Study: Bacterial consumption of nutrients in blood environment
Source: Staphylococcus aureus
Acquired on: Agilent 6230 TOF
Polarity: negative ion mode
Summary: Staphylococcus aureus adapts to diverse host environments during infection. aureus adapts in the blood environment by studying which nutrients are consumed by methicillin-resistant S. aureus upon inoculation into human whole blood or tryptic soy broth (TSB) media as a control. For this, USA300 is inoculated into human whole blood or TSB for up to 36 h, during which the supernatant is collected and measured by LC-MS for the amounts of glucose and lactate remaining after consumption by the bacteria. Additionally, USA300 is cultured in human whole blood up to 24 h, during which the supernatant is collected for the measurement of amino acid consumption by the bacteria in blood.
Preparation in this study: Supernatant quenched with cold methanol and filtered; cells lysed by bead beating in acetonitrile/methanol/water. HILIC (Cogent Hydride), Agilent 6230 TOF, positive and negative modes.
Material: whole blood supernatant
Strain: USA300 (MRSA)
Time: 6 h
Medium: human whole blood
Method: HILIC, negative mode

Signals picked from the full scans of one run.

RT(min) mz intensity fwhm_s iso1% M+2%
0.21 175.043 1.0e4 22 - -
0.21 162.971 9.1e3 9 - -
0.28 213.956 6.8e3 8 - -
0.30 214.924 9.6e3 9 - -
0.30 215.026 9.3e3 12 - -
0.30 295.123 7.4e3 13 - -
0.30 61.439 7.0e3 10 - -
0.31 251.083 6.9e3 7 - -
0.31 286.926 6.0e3 6 - -
0.33 1037.981 8.5e3 14 - -
0.35 214.952 7.3e3 11 - -
0.35 400.938 6.1e3 15 - -
0.38 183.031 1.2e4 30 - -
0.38 282.972 8.7e3 11 - -
0.40 118.929 6.6e3 14 - -
0.41 130.986 2.0e4 8 - -
0.41 232.930 7.2e3 26 - -
0.41 427.090 6.5e3 9 - -
0.43 267.118 1.2e4 7 - -
0.43 162.968 8.8e3 10 - -
0.43 286.932 6.2e3 6 - -
0.45 201.044 8.4e3 8 - -
0.45 295.129 7.9e3 12 - -
0.45 362.940 6.8e3 14 - -
0.46 213.957 7.1e3 6 - -
0.46 164.008 6.2e3 6 - -
0.48 220.958 1.5e4 27 - -
0.48 301.073 6.1e3 7 - -
0.50 323.164 8.2e3 22 - -
0.53 295.124 8.1e3 11 - -
0.55 133.939 2.1e4 10 - -
0.55 282.975 8.4e3 12 - -
0.55 355.112 8.1e3 8 - -
0.56 224.040 6.0e3 16 - -
0.58 238.945 2.0e4 20 - -
0.58 197.966 9.6e3 11 - -
0.58 196.928 8.6e3 6 - -
0.58 395.135 6.6e3 9 - -
0.60 267.108 1.3e4 6 - -
0.61 213.921 9.3e3 7 - -
